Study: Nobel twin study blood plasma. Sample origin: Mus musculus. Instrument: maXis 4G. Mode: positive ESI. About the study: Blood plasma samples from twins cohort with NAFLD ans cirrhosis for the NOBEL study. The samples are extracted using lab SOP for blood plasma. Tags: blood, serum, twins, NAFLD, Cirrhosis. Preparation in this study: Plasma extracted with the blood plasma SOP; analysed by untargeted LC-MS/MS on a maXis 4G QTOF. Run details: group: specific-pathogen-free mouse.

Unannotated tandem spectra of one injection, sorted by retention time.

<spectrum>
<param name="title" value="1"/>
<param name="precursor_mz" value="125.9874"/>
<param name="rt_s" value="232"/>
<mass>77.0923 81.0706 84.9612 90.0211 91.0226 96.9999 97.0328 97.9880 102.9704 109.1056 112.9641 113.0261</mass>
<h>0.111 0.073 1.000 0.093 0.089 0.095 0.082 0.073 0.132 0.082 0.068 0.039</h>
</spectrum>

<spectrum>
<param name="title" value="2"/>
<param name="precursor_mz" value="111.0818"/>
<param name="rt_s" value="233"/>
<mass>74.9774 79.0196 83.0807 87.0050 88.0070 88.0275 93.0723 96.0123 97.0145 97.0285 98.9748 99.0160 105.0178 106.0363 111.0818</mass>
<h>0.070 0.125 0.064 1.000 0.130 0.137 0.086 0.663 0.048 0.112 0.084 0.128 0.153 0.087 0.412</h>
</spectrum>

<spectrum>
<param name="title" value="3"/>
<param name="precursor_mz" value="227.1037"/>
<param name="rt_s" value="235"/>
<mass>83.0869 113.0056 123.0797 124.9957 128.9455 139.0101 144.9636 146.9626 161.9594 162.9966 163.1026 163.9429 174.9771 179.0216 181.9524 186.9594 190.0494 203.9756 204.8999 204.9763 205.0875 227.1051</mass>
<h>0.152 0.120 0.108 0.105 0.096 0.126 0.088 0.272 0.099 0.102 0.149 0.152 0.155 0.111 0.199 0.380 0.111 0.143 0.096 0.091 0.298 1.000</h>
</spectrum>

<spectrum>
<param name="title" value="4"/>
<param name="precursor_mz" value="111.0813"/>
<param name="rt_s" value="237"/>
<mass>75.0085 77.9983 79.0190 82.9952 83.0537 87.0047 88.0212 88.9922 91.0533 96.0098 97.0103 99.0148 100.9490 105.0152 107.0239 111.0807</mass>
<h>0.025 0.130 0.089 0.076 0.056 1.000 0.046 0.057 0.056 0.577 0.074 0.093 0.057 0.140 0.069 0.632</h>
</spectrum>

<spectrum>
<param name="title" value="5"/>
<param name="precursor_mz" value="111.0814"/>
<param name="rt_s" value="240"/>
<mass>78.0006 82.9996 83.0491 84.9446 87.0054 88.0256 92.9007 93.0750 96.0101 97.0103 97.0307 97.9576 98.0079 98.0307 99.0150 99.9459 105.0143 106.0178 111.0809</mass>
<h>0.113 0.102 0.048 0.024 1.000 0.051 0.053 0.041 0.723 0.101 0.062 0.044 0.074 0.074 0.241 0.041 0.086 0.099 0.385</h>
</spectrum>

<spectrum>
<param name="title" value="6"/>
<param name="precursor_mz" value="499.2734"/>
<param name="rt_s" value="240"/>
<mass>81.0337 83.0515 87.0456 111.0426 125.0646 133.0864 134.0939 175.1314 196.8180 237.1136 247.9286 296.0445 297.1418 317.8489 330.9699 333.9229 354.9412 356.9441 399.9642 423.0546 423.1388 499.2724</mass>
<h>0.128 0.168 0.205 0.114 0.121 0.128 0.178 0.121 0.114 0.117 0.121 0.154 0.117 0.121 0.124 0.121 0.154 0.178 0.138 0.174 0.114 1.000</h>
</spectrum>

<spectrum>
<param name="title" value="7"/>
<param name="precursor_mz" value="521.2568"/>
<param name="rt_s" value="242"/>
<mass>164.9332 227.9297 269.1186 271.1143 277.0732 309.9064 338.9178 350.9969 352.9165 372.8527 400.0647 411.4655 417.4992 441.9724 442.4697 451.4850 498.4913 498.9969 500.0095 507.4952 507.9997 521.2582</mass>
<h>0.022 0.022 0.022 0.042 0.025 0.023 0.027 0.024 0.024 0.025 0.033 0.028 0.027 0.034 0.024 0.061 0.066 0.053 0.030 0.236 0.089 1.000</h>
</spectrum>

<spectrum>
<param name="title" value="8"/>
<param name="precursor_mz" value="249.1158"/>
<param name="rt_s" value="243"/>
<mass>91.0538 100.9907 111.0806 111.1182 112.9920 126.9624 135.0493 145.0388 160.0755 191.0723 195.0203 196.0856 205.0892 207.0314 207.0526 214.9109 215.0240 226.9427 227.1077 230.1057 231.9317 233.0768</mass>
<h>0.323 0.185 0.226 0.347 0.210 0.290 0.355 0.355 0.250 0.258 0.282 0.258 0.298 0.266 0.210 0.282 0.314 0.266 1.000 0.242 0.258 0.202</h>
</spectrum>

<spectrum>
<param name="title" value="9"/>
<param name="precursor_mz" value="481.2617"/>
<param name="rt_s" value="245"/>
<mass>131.0887 184.0548 192.8572 212.9922 267.9134 268.1119 272.1100 292.0948 310.7755 311.1519 331.0529 336.9492 350.9482 357.9763 360.9780 398.0019 404.4301 412.9892 414.9052 428.4941 438.0081 481.2613</mass>
<h>0.044 0.039 0.045 0.037 0.046 0.035 0.040 0.039 0.038 0.035 0.036 0.045 0.033 0.034 0.049 0.040 0.053 0.035 0.038 0.048 0.037 1.000</h>
</spectrum>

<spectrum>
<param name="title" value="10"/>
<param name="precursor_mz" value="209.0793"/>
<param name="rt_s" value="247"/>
<mass>84.9622 115.9971 123.0432 123.0828 125.9884 143.9932 148.9387 158.9764 168.9775 169.0201 175.9153 180.0240 184.9916 191.1467 191.9355 192.0703 192.9732 196.0697 201.0802 202.9960 207.1004 209.0798</mass>
<h>0.321 0.215 0.182 0.144 0.359 0.091 0.100 0.234 0.201 0.182 0.148 0.158 0.206 0.158 0.110 0.230 0.163 0.163 0.096 0.120 0.239 1.000</h>
</spectrum>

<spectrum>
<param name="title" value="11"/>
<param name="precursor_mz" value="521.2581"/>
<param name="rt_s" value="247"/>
<mass>148.9225 194.9815 197.0465 217.1070 238.1044 278.9036 295.1562 341.9237 365.8713 391.0073 410.3647 418.9878 441.0713 451.4805 480.4808 489.5023 497.5647 498.4928 507.4965 507.9932 508.4175 521.2582</mass>
<h>0.085 0.087 0.078 0.081 0.108 0.083 0.102 0.093 0.083 0.081 0.085 0.108 0.085 0.087 0.119 0.142 0.102 0.479 0.411 0.172 0.085 1.000</h>
</spectrum>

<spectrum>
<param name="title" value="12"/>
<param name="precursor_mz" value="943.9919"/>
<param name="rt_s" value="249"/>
<mass>179.0661 248.9455 317.0180 321.9246 324.9976 386.4709 400.9510 420.9982 465.0956 567.8549 579.9577 673.5630 695.8500 702.8314 719.3611 752.4091 785.8127 786.3284 809.2760 906.5904 941.0334 943.9880</mass>
<h>0.133 0.097 0.084 0.082 0.095 0.097 0.082 0.097 0.084 0.082 0.090 0.102 0.092 0.102 0.097 0.100 0.084 0.097 0.095 0.095 0.100 1.000</h>
</spectrum>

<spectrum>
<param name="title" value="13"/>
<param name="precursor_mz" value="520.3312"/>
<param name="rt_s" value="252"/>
<mass>89.0651 103.0797 116.0806 133.0906 167.8945 177.1154 228.9770 241.9413 255.1928 286.9701 316.9763 352.9509 369.9561 386.8818 445.3896 450.8209 498.4974 503.3118 504.3159 505.3088 507.4982 520.3319</mass>
<h>0.271 0.155 0.163 0.235 0.175 0.239 0.159 0.159 0.171 0.167 0.183 0.315 0.167 0.159 0.223 0.167 0.287 0.562 0.175 0.291 1.000 0.853</h>
</spectrum>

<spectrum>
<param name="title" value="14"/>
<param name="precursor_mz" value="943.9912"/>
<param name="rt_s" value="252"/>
<mass>237.1709 241.0659 377.8823 418.8145 436.8272 443.9648 522.3247 541.7363 566.9285 586.6714 589.3475 609.6526 610.2661 613.6545 626.6725 644.9617 660.3647 715.9608 768.4286 796.7855 816.0817 943.9948</mass>
<h>0.146 0.211 0.119 0.149 0.149 0.130 0.134 0.149 0.142 0.157 0.134 0.157 0.169 0.142 0.126 0.130 0.130 0.184 0.165 0.172 0.134 1.000</h>
</spectrum>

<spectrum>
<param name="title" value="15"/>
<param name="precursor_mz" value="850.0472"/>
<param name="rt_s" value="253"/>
<mass>124.9922 184.9806 210.9208 227.9309 245.9368 256.9642 312.9732 317.9350 336.3615 390.9866 455.2401 520.8392 534.7573 563.9668 569.8740 604.5394 662.7538 675.9807 693.9887 807.9987 809.0009 850.0448</mass>
<h>0.043 0.042 0.052 0.063 0.111 0.052 0.038 0.038 0.046 0.042 0.046 0.039 0.038 0.045 0.051 0.049 0.039 0.105 0.043 1.000 0.261 0.163</h>
</spectrum>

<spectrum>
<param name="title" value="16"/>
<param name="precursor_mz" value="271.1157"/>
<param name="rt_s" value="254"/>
<mass>83.0144 100.9361 111.9778 139.1433 151.9323 154.9841 159.0780 162.0562 163.0673 168.9695 181.0215 184.0842 196.9880 212.8649 215.0614 226.0289 230.0360 248.0107 251.1954 254.1158 269.1444 271.1144</mass>
<h>0.192 0.135 0.135 0.195 0.131 0.152 0.124 0.149 0.138 0.121 0.167 0.131 0.145 0.128 0.113 0.121 0.124 0.174 0.138 0.145 0.135 1.000</h>
</spectrum>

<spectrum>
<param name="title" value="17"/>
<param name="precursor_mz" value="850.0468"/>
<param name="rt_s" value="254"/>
<mass>207.9664 227.9253 239.0579 243.9402 245.9457 248.9137 291.0692 299.9358 353.8189 357.9663 451.9511 485.6824 556.8278 675.9793 677.9562 681.3134 693.9706 787.9811 808.0024 808.9894 810.0021 850.0380</mass>
<h>0.050 0.039 0.051 0.073 0.042 0.073 0.050 0.109 0.045 0.049 0.060 0.042 0.044 0.057 0.060 0.054 0.045 0.052 1.000 0.162 0.049 0.101</h>
</spectrum>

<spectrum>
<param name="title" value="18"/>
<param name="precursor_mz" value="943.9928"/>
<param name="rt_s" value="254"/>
<mass>225.1105 276.9963 279.8383 303.8029 321.9390 349.9170 354.8484 378.8199 422.7192 443.0280 476.9861 518.8726 582.9278 593.8438 625.8293 646.4616 692.2533 740.3174 740.8210 752.9833 922.0182 943.9969</mass>
<h>0.132 0.112 0.132 0.112 0.166 0.125 0.183 0.122 0.115 0.132 0.125 0.108 0.136 0.122 0.108 0.119 0.115 0.122 0.139 0.115 0.125 1.000</h>
</spectrum>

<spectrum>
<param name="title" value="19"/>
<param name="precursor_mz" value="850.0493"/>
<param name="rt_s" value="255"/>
<mass>129.0572 164.9662 227.9257 228.9142 234.9633 241.9563 246.9171 258.9832 294.0528 309.9677 334.9622 357.9180 391.9307 439.9893 451.9619 514.8424 650.1183 675.9793 748.1092 807.9988 809.0005 850.0400</mass>
<h>0.065 0.065 0.080 0.078 0.058 0.051 0.117 0.072 0.061 0.054 0.067 0.097 0.053 0.065 0.104 0.057 0.061 0.111 0.059 1.000 0.225 0.204</h>
</spectrum>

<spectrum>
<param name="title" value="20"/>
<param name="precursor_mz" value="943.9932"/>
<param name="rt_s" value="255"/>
<mass>228.8499 281.1690 292.8621 320.8033 355.9890 446.8932 455.9022 456.8206 478.8195 490.2969 502.7799 528.0076 532.9045 614.8721 634.1785 680.9266 686.8790 762.6177 816.7203 827.5323 941.0283 943.9863</mass>
<h>0.168 0.122 0.109 0.119 0.145 0.099 0.106 0.122 0.109 0.125 0.119 0.188 0.142 0.129 0.129 0.139 0.109 0.109 0.122 0.125 0.122 1.000</h>
</spectrum>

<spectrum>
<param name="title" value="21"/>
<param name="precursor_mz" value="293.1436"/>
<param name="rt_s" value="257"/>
<mass>96.0445 115.0386 157.0890 168.9756 169.9697 173.1252 174.0750 175.0456 179.0005 183.0766 189.0450 191.9064 197.0318 207.0545 211.9901 221.9757 233.0715 237.0600 240.1135 241.0381 272.9186 293.1429</mass>
<h>0.039 0.045 0.042 0.043 0.048 0.047 0.042 0.045 0.041 0.075 0.153 0.052 0.040 0.122 0.043 0.045 0.078 0.046 0.061 0.046 0.040 1.000</h>
</spectrum>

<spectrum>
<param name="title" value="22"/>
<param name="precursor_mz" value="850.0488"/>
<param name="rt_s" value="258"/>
<mass>80.9497 236.9577 245.9356 255.0089 317.9449 320.9155 339.9370 359.9424 400.9412 431.9389 489.4942 523.5244 552.7911 576.2318 616.7964 655.9872 675.9822 697.0712 736.7307 786.3412 807.9998 809.0046</mass>
<h>0.051 0.102 0.167 0.050 0.058 0.051 0.051 0.075 0.054 0.058 0.049 0.053 0.050 0.065 0.050 0.059 0.089 0.054 0.053 0.134 1.000 0.169</h>
</spectrum>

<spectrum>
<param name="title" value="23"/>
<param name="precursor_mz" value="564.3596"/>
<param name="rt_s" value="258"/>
<mass>89.0609 133.0856 177.1124 188.0067 237.1080 312.1112 328.2088 332.0822 338.1187 376.9521 387.3542 390.7701 399.0900 444.8913 507.4967 526.5058 541.0262 547.3325 548.3416 552.4014 561.3463 564.3557</mass>
<h>0.478 0.322 0.469 0.087 0.165 0.104 0.090 0.099 0.130 0.104 0.096 0.099 0.090 0.113 0.101 0.177 0.142 0.792 0.133 0.104 0.145 1.000</h>
</spectrum>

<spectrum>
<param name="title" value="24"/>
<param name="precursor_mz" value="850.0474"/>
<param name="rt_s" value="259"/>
<mass>225.0749 227.9284 246.9222 248.9186 298.9196 317.9417 372.9112 399.4195 418.8865 431.9554 522.8895 523.9432 587.3984 675.9825 694.0027 707.9396 708.3068 749.0687 808.0049 809.0155 810.0119 850.0540</mass>
<h>0.042 0.042 0.078 0.080 0.046 0.044 0.044 0.050 0.062 0.052 0.047 0.048 0.064 0.048 0.060 0.066 0.046 0.044 1.000 0.130 0.059 0.207</h>
</spectrum>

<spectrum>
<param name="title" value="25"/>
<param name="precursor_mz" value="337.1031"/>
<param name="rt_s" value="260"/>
<mass>75.9052 86.9754 97.0659 97.1008 158.9257 185.9765 193.0031 194.0574 207.0560 217.9769 229.0748 230.8789 232.0852 247.0479 254.8668 269.0100 277.0965 279.0296 292.0619 297.9182 335.1554 337.1024</mass>
<h>0.137 0.107 0.126 0.119 0.137 0.152 0.130 0.126 0.215 0.126 0.148 0.193 0.156 0.126 0.111 0.144 0.185 0.122 0.111 0.115 1.000 0.815</h>
</spectrum>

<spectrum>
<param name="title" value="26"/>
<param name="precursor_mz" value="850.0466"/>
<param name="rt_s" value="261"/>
<mass>190.9593 224.0460 225.9366 227.9257 236.9570 245.9371 248.9158 289.9336 294.9071 345.0263 471.9751 519.7502 563.9714 654.8643 695.9875 740.9367 807.8700 808.0004 808.9980 835.3146 848.4326 850.0417</mass>
<h>0.056 0.063 0.058 0.105 0.056 0.077 0.102 0.059 0.064 0.077 0.058 0.056 0.069 0.058 0.070 0.067 0.056 1.000 0.370 0.060 0.063 0.196</h>
</spectrum>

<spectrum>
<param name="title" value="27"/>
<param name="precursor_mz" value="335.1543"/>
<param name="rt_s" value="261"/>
<mass>89.0610 113.0578 139.1748 145.0188 161.0645 189.0442 191.0387 207.0512 210.0879 224.0723 225.9912 233.0724 247.0603 251.0848 252.0696 252.1277 252.9711 277.0952 291.1312 313.1388 321.1187 335.1544</mass>
<h>0.042 0.020 0.019 0.053 0.045 0.023 0.023 0.049 0.026 0.023 0.021 0.032 0.025 0.028 0.021 0.024 0.020 0.030 0.024 0.101 0.026 1.000</h>
</spectrum>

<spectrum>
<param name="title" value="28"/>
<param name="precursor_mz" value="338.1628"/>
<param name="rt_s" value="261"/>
<mass>89.0598 129.0547 139.0081 153.0874 159.0685 162.9750 165.0520 175.0939 182.9491 190.9659 229.0551 234.0069 238.9927 265.0304 276.0363 279.0160 300.9162 301.1155 303.9398 330.2729 336.1516 338.1621</mass>
<h>0.083 0.039 0.022 0.031 0.022 0.022 0.032 0.028 0.023 0.024 0.022 0.028 0.024 0.022 0.022 0.024 0.021 0.023 0.021 0.028 0.078 1.000</h>
</spectrum>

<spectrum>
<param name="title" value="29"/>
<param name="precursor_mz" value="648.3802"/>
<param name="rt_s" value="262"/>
<mass>87.0457 89.0608 99.0468 109.0244 111.0456 131.0746 133.0862 155.0733 159.0646 177.1136 221.1417 265.1663 305.1590 329.9677 393.2119 434.0089 587.3296 589.7914 631.3548 632.3600 633.3704 648.3759</mass>
<h>0.105 0.292 0.066 0.045 0.044 0.051 0.201 0.053 0.067 0.117 0.051 0.066 0.115 0.046 0.067 0.046 0.050 0.050 1.000 0.200 0.066 0.582</h>
</spectrum>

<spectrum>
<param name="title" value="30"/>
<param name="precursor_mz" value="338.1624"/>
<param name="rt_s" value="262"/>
<mass>98.9789 125.0209 133.0885 142.9525 145.0163 174.9728 189.0006 193.0364 197.1131 199.0036 220.0974 256.8569 258.0313 270.1193 279.0347 283.0155 308.9058 309.1110 330.9536 331.2139 336.1548 338.1624</mass>
<h>0.039 0.057 0.082 0.050 0.055 0.035 0.039 0.045 0.043 0.053 0.037 0.044 0.037 0.040 0.040 0.058 0.038 0.044 0.035 0.059 0.084 1.000</h>
</spectrum>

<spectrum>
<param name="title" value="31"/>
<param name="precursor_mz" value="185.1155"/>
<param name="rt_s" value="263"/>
<mass>79.0212 99.0635 100.9369 100.9927 113.9647 126.0888 127.0959 129.9343 137.9788 139.0130 142.9586 145.1122 146.0441 153.0256 159.0043 163.1161 163.9409 164.0638 169.0850 181.1333 181.9525 185.1149</mass>
<h>0.208 0.141 0.170 0.241 0.160 0.146 0.387 0.156 0.241 0.184 0.241 0.198 0.156 0.156 0.156 0.500 0.481 0.193 0.156 0.358 0.208 1.000</h>
</spectrum>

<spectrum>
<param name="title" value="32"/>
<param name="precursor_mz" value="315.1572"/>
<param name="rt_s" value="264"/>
<mass>89.0603 98.9870 123.0090 129.0002 139.0063 149.0617 153.9277 161.0645 166.0947 172.9882 174.0714 174.9902 196.0839 233.0683 243.0040 251.0765 261.2102 262.1250 271.1278 277.0912 293.1419 315.1554</mass>
<h>0.111 0.040 0.042 0.043 0.040 0.077 0.048 0.051 0.060 0.041 0.048 0.040 0.049 0.209 0.043 0.050 0.053 0.049 0.053 0.073 0.043 1.000</h>
</spectrum>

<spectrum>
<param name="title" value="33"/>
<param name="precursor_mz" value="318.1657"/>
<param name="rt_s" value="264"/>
<mass>136.9328 149.0523 150.0631 151.1034 152.0345 154.9686 165.0260 175.0530 184.9588 192.9050 205.0885 240.0586 242.9095 256.2264 259.0009 263.1285 273.2296 282.9389 283.1030 294.0178 316.2048 318.1649</mass>
<h>0.101 0.075 0.086 0.078 0.058 0.055 0.058 0.038 0.050 0.043 0.050 0.047 0.043 0.055 0.050 0.061 0.035 0.063 0.047 0.037 0.052 1.000</h>
</spectrum>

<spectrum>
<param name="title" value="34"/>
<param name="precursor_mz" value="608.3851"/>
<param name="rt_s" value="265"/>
<mass>89.0614 123.0803 133.0867 160.8962 177.1161 199.0638 261.8497 287.9862 296.9813 321.1255 351.0086 354.9191 376.9921 458.1006 486.3134 487.9380 503.2998 547.3348 562.9731 576.0066 591.3547 592.3717</mass>
<h>1.000 0.238 0.954 0.305 0.305 0.212 0.205 0.278 0.252 0.437 0.219 0.238 0.271 0.232 0.245 0.298 0.563 0.318 0.265 0.298 0.927 0.530</h>
</spectrum>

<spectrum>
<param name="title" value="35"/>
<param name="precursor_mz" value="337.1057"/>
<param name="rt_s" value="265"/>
<mass>89.0574 139.9620 149.0108 155.0820 156.9996 173.0480 176.0177 197.1279 198.9784 203.0287 211.0789 213.0263 216.0566 231.0582 248.0545 276.2192 290.8668 303.0755 306.9897 319.1786 333.1538 337.1059</mass>
<h>0.120 0.125 0.173 0.145 0.177 0.153 0.161 0.133 0.145 0.149 0.181 0.145 0.137 0.133 0.233 0.193 0.169 0.125 0.133 0.129 0.153 1.000</h>
</spectrum>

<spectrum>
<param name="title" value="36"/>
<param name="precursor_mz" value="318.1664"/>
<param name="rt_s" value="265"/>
<mass>125.0162 128.0512 143.0314 147.0310 147.0705 162.0346 166.0900 171.1080 172.9524 184.0488 185.1071 187.0691 195.0178 241.0996 242.0989 243.0569 251.0428 251.0900 275.1621 283.1035 303.1045 318.1636</mass>
<h>0.150 0.321 0.154 0.162 0.158 0.325 0.175 0.154 0.150 1.000 0.179 0.188 0.208 0.246 0.271 0.204 0.262 0.192 0.158 0.350 0.204 0.513</h>
</spectrum>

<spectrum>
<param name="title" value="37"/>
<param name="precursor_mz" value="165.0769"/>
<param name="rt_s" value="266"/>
<mass>84.9614 87.0380 97.0299 119.0831 125.0360 125.9863 129.0538 131.0021 142.0045 149.0141 151.0653 157.9643 163.0462</mass>
<h>1.000 0.137 0.221 0.129 0.125 0.421 0.171 0.321 0.079 0.129 0.125 0.167 0.121</h>
</spectrum>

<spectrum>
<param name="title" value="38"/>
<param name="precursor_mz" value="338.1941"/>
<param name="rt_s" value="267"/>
<mass>87.0465 89.0611 90.0643 93.0633 99.0459 100.0523 111.0457 112.0494 113.0592 122.0663 126.0590 129.0557 131.0725 133.0866 141.0859 144.0799 155.0668 173.0840 175.0975 177.1131 197.1130 259.0072</mass>
<h>0.090 1.000 0.085 0.066 0.171 0.104 0.134 0.065 0.077 0.196 0.070 0.148 0.087 0.302 0.068 0.216 0.125 0.135 0.067 0.095 0.137 0.066</h>
</spectrum>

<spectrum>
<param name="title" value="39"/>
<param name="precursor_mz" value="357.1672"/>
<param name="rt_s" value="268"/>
<mass>89.0616 90.0645 125.0632 133.0877 139.0476 159.0325 166.0564 189.0404 206.1619 225.0413 233.0695 259.9042 260.1091 265.0265 273.0956 282.1245 296.1559 313.1404 321.1206 335.1590 349.1907 357.1676</mass>
<h>0.087 0.024 0.029 0.029 0.025 0.037 0.036 0.046 0.024 0.030 0.039 0.026 0.034 0.024 0.023 0.035 0.037 0.051 0.029 0.030 0.055 1.000</h>
</spectrum>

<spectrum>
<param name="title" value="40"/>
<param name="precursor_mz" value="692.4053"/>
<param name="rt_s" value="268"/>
<mass>87.0443 89.0614 131.0729 133.0866 149.0842 155.0685 177.1143 179.9250 199.0958 221.1382 234.9859 256.0592 261.1247 305.1446 357.1700 601.2954 622.0270 631.3537 657.3624 675.3792 676.3876 692.4058</mass>
<h>0.094 0.076 0.074 0.093 0.057 0.081 0.203 0.057 0.066 0.059 0.063 0.067 0.079 0.111 0.057 0.072 0.068 0.060 0.059 0.478 0.190 1.000</h>
</spectrum>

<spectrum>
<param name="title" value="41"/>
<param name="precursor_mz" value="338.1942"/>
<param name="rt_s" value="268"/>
<mass>89.0613 95.0502 122.0654 125.0389 133.0851 144.0798 163.0287 166.0919 174.0755 177.1087 189.0415 189.0835 218.0975 219.1232 233.0697 251.0786 277.0993 279.1494 293.1439 315.1540 318.9060 321.1281</mass>
<h>1.000 0.385 0.231 0.216 0.914 0.409 0.264 0.625 0.216 0.231 0.822 0.245 0.885 0.490 0.346 0.390 0.490 0.255 0.313 0.784 0.216 0.274</h>
</spectrum>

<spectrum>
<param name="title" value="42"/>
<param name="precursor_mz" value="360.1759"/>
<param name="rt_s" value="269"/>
<mass>87.0482 123.1123 130.1611 149.0628 161.0240 182.0831 187.0995 187.9696 188.9482 198.0824 213.0430 215.9885 241.0311 255.0574 262.8263 278.0226 315.0452 340.8411 341.1023 347.1685 353.0290 360.1744</mass>
<h>0.031 0.029 0.034 0.027 0.030 0.028 0.031 0.033 0.031 0.034 0.028 0.028 0.034 0.042 0.032 0.034 0.030 0.027 0.027 0.039 0.035 1.000</h>
</spectrum>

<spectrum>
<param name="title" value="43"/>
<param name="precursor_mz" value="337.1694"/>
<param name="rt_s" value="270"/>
<mass>89.0617 123.0884 131.0003 133.0871 145.0193 146.9985 155.0984 161.0692 164.9316 189.0419 205.0929 233.0712 240.0694 240.1201 251.0827 256.0930 260.9787 262.1233 277.0921 317.1595 321.9679 337.1682</mass>
<h>0.052 0.033 0.029 0.075 0.037 0.031 0.069 0.031 0.032 0.037 0.027 0.059 0.033 0.031 0.037 0.030 0.051 0.061 0.058 0.035 0.031 1.000</h>
</spectrum>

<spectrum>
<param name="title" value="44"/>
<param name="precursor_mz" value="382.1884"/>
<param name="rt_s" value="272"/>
<mass>89.0621 133.0871 134.0883 144.0788 177.1111 218.0589 230.1165 233.0668 236.0848 236.8572 252.1362 274.1390 287.1509 305.1540 306.1631 331.1660 347.1715 371.1971 379.1815 379.6812 380.1815 382.1885</mass>
<h>0.052 0.045 0.011 0.012 0.016 0.011 0.010 0.011 0.011 0.010 0.010 0.011 0.011 0.011 0.011 0.011 0.010 0.016 0.016 0.056 0.034 1.000</h>
</spectrum>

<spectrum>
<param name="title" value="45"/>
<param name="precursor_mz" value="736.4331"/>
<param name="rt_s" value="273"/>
<mass>87.0467 89.0611 99.0463 111.0420 113.0593 131.0766 133.0879 138.0644 155.0693 178.1154 215.0844 221.1374 244.1270 269.1393 284.0701 331.1684 420.9305 675.3632 719.4031 720.4083 721.4203 736.4322</mass>
<h>0.048 0.422 0.100 0.047 0.036 0.048 0.411 0.052 0.059 0.038 0.035 0.035 0.062 0.034 0.038 0.042 0.045 0.048 0.538 0.354 0.057 1.000</h>
</spectrum>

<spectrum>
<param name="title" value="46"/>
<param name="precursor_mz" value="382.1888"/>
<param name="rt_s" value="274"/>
<mass>83.0516 89.0611 123.0833 151.0998 163.1143 177.1119 186.0847 205.0885 228.9037 233.1302 262.1289 275.9932 277.1736 285.9503 320.8395 321.1259 325.1063 357.6720 371.1880 372.0140 379.6837 382.1891</mass>
<h>0.022 0.069 0.028 0.026 0.036 0.030 0.025 0.023 0.022 0.025 0.022 0.023 0.026 0.023 0.027 0.032 0.023 0.023 0.025 0.022 0.102 1.000</h>
</spectrum>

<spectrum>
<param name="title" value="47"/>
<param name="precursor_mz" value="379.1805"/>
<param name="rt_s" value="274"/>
<mass>89.0605 109.0266 115.0406 133.0853 134.0973 137.0427 141.0718 202.0119 219.1707 227.0556 244.8828 247.1033 252.7621 269.1120 280.9765 282.1334 307.0732 313.1392 343.9790 351.6653 360.2085 379.1803</mass>
<h>0.162 0.085 0.079 0.140 0.114 0.120 0.085 0.083 0.107 0.129 0.079 0.081 0.096 0.133 0.081 0.081 0.111 0.092 0.083 0.090 0.100 1.000</h>
</spectrum>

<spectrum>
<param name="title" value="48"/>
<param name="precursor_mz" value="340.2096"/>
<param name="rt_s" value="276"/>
<mass>80.0561 87.0437 89.0612 102.0689 124.0800 125.0842 127.0079 133.0844 155.0984 163.0040 175.1141 177.0269 177.1125 199.1286 221.1429 241.9434 258.9716 261.9931 284.9828 318.0049 328.2244 338.1099</mass>
<h>0.676 0.176 1.000 0.255 0.230 0.148 0.133 0.870 0.430 0.100 0.115 0.130 0.570 0.273 0.343 0.106 0.136 0.173 0.118 0.115 0.161 0.249</h>
</spectrum>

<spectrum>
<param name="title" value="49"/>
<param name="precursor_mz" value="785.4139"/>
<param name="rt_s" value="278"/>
<mass>89.0621 133.0864 171.0666 199.0932 281.9896 309.1905 698.2763 764.4349 766.4454 781.4589 781.6301 782.4561 785.4147</mass>
<h>0.009 0.008 0.006 0.007 0.007 0.005 0.006 0.007 0.007 0.023 0.005 0.015 1.000</h>
</spectrum>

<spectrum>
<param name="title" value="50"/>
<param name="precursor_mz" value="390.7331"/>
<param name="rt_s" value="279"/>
<mass>87.0446 89.0613 133.0852 141.0836 162.9271 166.0885 177.1132 195.9192 213.0847 219.0513 219.1216 228.0242 228.0941 230.1143 252.1220 261.1321 263.1490 272.1631 303.1407 305.1494 347.1648 382.2113</mass>
<h>0.690 1.000 0.617 0.146 0.146 0.310 0.636 0.158 0.168 0.149 0.256 0.174 0.171 0.218 0.291 0.152 0.161 0.155 0.187 0.272 0.184 0.190</h>
</spectrum>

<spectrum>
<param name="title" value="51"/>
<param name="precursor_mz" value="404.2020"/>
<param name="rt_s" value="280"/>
<mass>89.0615 102.0726 133.0664 144.0768 177.1050 193.0866 196.9830 210.1148 229.9769 247.9465 252.1252 261.0617 297.0689 303.1393 332.0942 336.1180 349.1757 369.9093 384.9673 402.2184 402.2777 404.2011</mass>
<h>0.222 0.067 0.048 0.057 0.045 0.044 0.044 0.056 0.044 0.049 0.095 0.045 0.048 0.044 0.053 0.044 0.046 0.064 0.068 0.087 0.060 1.000</h>
</spectrum>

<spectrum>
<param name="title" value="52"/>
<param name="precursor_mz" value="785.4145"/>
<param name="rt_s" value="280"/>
<mass>133.0861 208.8469 294.8829 331.0946 364.0630 404.8831 407.9314 502.9446 503.8794 544.9529 585.8534 620.9962 623.0112 623.9539 651.4835 656.4465 723.4328 724.4594 750.8203 781.3737 781.4894 785.4144</mass>
<h>0.079 0.044 0.034 0.050 0.035 0.038 0.035 0.044 0.037 0.037 0.034 0.038 0.039 0.046 0.038 0.043 0.052 0.068 0.037 0.040 0.044 1.000</h>
</spectrum>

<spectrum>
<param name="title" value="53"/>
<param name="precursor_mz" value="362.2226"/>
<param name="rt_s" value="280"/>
<mass>80.0562 89.0609 90.0586 102.0678 107.0730 124.0836 131.0729 133.0877 134.0888 146.0942 155.1006 164.1039 177.1135 199.1260 213.0856 221.1415 243.1526 265.1645 281.0538 285.0116 286.0572 327.2180</mass>
<h>0.078 1.000 0.037 0.194 0.076 0.130 0.035 0.706 0.065 0.235 0.291 0.123 0.482 0.114 0.043 0.082 0.032 0.051 0.038 0.031 0.034 0.049</h>
</spectrum>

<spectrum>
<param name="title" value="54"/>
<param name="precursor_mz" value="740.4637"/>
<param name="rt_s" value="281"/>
<mass>87.0460 89.0620 133.0880 151.0759 177.1139 179.0534 184.0733 198.0936 221.1343 236.8838 265.1690 347.1380 380.9993 405.1089 456.8025 572.8907 708.4802 710.3088 723.4269 724.4321 736.0920 740.4594</mass>
<h>0.156 0.698 0.711 0.092 0.148 0.092 0.100 0.097 0.105 0.100 0.094 0.097 0.100 0.105 0.097 0.108 0.100 0.111 0.464 0.259 0.105 1.000</h>
</spectrum>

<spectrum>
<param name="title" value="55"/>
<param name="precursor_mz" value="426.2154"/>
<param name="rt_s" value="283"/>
<mass>83.0518 89.0601 131.0704 133.0877 177.1144 189.0444 196.1047 219.1288 230.1123 233.0689 252.1277 274.1374 331.1719 347.1696 393.2127 415.2253 415.7251 423.2075 423.7061 424.2066 424.7049 426.2160</mass>
<h>0.012 0.046 0.011 0.040 0.012 0.018 0.009 0.010 0.029 0.013 0.013 0.028 0.009 0.013 0.017 0.039 0.025 0.024 0.090 0.023 0.010 1.000</h>
</spectrum>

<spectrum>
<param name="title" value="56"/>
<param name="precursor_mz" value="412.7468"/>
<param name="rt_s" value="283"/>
<mass>89.0614 99.0481 111.0447 129.0554 131.0702 133.0863 155.0725 166.0913 177.1151 197.1107 219.1263 230.1147 252.1250 257.0870 274.1416 287.1442 305.1598 331.2159 347.1618 360.2221 393.2025 404.2328</mass>
<h>1.000 0.089 0.211 0.110 0.112 0.614 0.090 0.161 0.149 0.089 0.267 0.105 0.093 0.088 0.132 0.142 0.175 0.089 0.132 0.086 0.142 0.215</h>
</spectrum>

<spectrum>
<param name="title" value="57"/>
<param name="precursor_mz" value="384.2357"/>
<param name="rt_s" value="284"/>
<mass>80.0548 87.0476 89.0605 102.0686 111.0738 115.0760 124.0821 133.0867 134.0903 142.0928 146.0938 155.1001 164.1059 177.1129 178.1196 186.1105 199.1242 219.1251 221.1390 243.1541 266.1762 382.1840</mass>
<h>0.136 0.043 1.000 0.079 0.119 0.032 0.209 0.768 0.050 0.057 0.042 0.306 0.064 0.483 0.032 0.030 0.140 0.032 0.184 0.043 0.043 0.036</h>
</spectrum>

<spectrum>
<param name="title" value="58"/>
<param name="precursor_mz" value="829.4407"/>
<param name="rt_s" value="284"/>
<mass>142.0708 209.0596 222.8984 252.9573 257.9416 276.9681 296.0131 312.8889 328.0324 374.8095 467.7657 514.7711 611.9855 625.1775 627.7759 659.3200 676.8327 714.7018 808.4720 826.7678 827.4317 829.4361</mass>
<h>0.024 0.026 0.026 0.021 0.023 0.026 0.038 0.027 0.033 0.023 0.026 0.023 0.024 0.021 0.023 0.035 0.020 0.039 0.030 0.023 0.031 1.000</h>
</spectrum>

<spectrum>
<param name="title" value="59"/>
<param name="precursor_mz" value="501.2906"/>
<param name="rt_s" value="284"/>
<mass>87.0435 89.0600 112.0451 133.0866 177.1117 195.1239 196.0431 201.1050 217.1096 221.1439 224.9435 250.1482 287.1471 288.1507 317.3770 327.2109 390.0247 413.7353 415.2491 416.2654 464.2385 498.2477</mass>
<h>0.215 0.689 0.138 1.000 0.584 0.151 0.138 0.228 0.145 0.129 0.135 0.138 0.157 0.141 0.129 0.185 0.163 0.175 0.135 0.185 0.157 0.332</h>
</spectrum>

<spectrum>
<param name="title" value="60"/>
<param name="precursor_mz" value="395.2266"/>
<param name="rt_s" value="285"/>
<mass>80.0546 87.0418 89.0607 122.0629 124.0834 133.0883 144.0791 155.0993 159.1028 166.0923 166.1786 177.1151 178.1211 188.1051 189.0441 199.0969 199.1288 210.1162 210.9879 221.1369 232.1273 393.3058</mass>
<h>0.065 0.057 1.000 0.050 0.067 0.426 0.408 0.089 0.041 0.455 0.048 0.186 0.052 0.241 0.041 0.044 0.096 0.084 0.041 0.121 0.151 0.137</h>
</spectrum>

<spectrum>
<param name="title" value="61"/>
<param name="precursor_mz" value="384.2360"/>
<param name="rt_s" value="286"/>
<mass>80.0550 89.0599 102.0692 131.0671 133.0881 140.9989 152.1063 155.0660 155.1057 174.8753 175.0981 177.1115 183.1488 199.1269 205.1329 219.9384 247.0477 311.0464 311.1797 321.0574 329.2075 367.0257</mass>
<h>0.167 0.418 0.120 0.118 0.948 0.098 0.103 0.088 0.108 0.115 0.138 0.189 0.214 0.135 1.000 0.091 0.106 0.093 0.093 0.120 0.125 0.118</h>
</spectrum>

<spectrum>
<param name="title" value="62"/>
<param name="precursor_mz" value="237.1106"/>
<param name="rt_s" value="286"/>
<mass>123.0410 123.1161 124.0484 126.0529 139.0350 141.0531 151.8644 155.0077 164.0619 164.9839 165.0702 177.0426 177.0920 179.0627 185.9908 193.0319 193.1140 194.8753 195.9743 218.9288 219.1380 237.1096</mass>
<h>0.449 0.047 0.102 0.067 0.069 0.063 0.059 0.073 0.079 0.057 0.122 0.055 0.142 0.049 0.075 0.059 0.073 0.057 0.069 0.075 0.063 1.000</h>
</spectrum>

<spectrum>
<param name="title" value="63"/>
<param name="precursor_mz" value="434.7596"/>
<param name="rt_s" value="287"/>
<mass>87.0458 89.0610 99.0442 111.0432 133.0865 136.9334 155.0970 156.0759 175.0968 177.1166 208.1033 219.1242 230.1171 241.1373 252.1281 285.1572 305.1530 307.1733 329.1903 391.1956 393.2142 426.2430</mass>
<h>0.146 1.000 0.082 0.108 0.684 0.087 0.089 0.132 0.086 0.115 0.087 0.084 0.109 0.313 0.155 0.122 0.128 0.110 0.095 0.146 0.117 0.137</h>
</spectrum>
